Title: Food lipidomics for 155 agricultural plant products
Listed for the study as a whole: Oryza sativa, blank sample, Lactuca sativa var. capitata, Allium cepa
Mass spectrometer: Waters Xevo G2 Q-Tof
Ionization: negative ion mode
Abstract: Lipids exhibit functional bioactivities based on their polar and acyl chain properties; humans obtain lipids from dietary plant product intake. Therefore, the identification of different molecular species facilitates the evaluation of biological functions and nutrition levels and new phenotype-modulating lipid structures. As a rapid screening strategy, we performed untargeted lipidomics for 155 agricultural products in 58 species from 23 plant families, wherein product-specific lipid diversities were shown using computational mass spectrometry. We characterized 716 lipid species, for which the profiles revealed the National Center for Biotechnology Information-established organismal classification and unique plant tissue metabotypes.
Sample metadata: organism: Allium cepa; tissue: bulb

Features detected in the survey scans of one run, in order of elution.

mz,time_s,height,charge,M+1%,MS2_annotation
539.144,13,1.5e3,-,-,
377.087,13,7.9e3,-,-,
341.109,14,2.5e4,1,12,
404.106,14,5.0e3,-,-,
503.161,14,3.2e3,-,-,
280.847,14,2.5e3,-,-,
549.169,14,1.1e3,-,-,
463.088,16,1.8e5,1,25,
301.036,16,3.3e4,-,-,
625.139,16,1.6e4,1,27,C27H29O17-
179.056,16,8.8e3,-,-,
113.024,16,6.3e3,-,-,
101.025,16,4.0e3,-,-,
161.044,16,3.2e3,-,-,
143.036,16,2.6e3,-,-,
120.997,16,2.3e3,-,-,
215.035,16,1.7e3,-,-,
278.848,16,1.4e3,-,-,
927.182,18,5.6e3,1,47,
526.082,18,5.5e3,1,22,
805.203,18,3.2e3,1,32,
941.201,18,3.1e3,-,-,
669.451,18,7.8e2,-,-,
499.065,20,1.1e3,-,-,
176.845,22,1.2e3,-,-,
182.922,24,7.3e2,-,-,
146.940,24,1.4e3,-,-,
178.977,24,1.1e3,-,-,
206.974,25,1.5e3,-,-,
190.929,25,1.2e3,-,-,
163.004,25,8.7e2,-,-,
161.011,25,4.4e3,-,-,
127.023,25,2.7e3,-,-,
102.949,25,7.7e2,-,-,
134.864,30,7.3e2,-,-,
210.951,30,1.3e3,-,-,
219.848,31,1.1e3,-,-,
197.808,32,9.8e2,-,-,
180.841,37,9.4e2,-,-,
197.808,38,9.7e2,-,-,
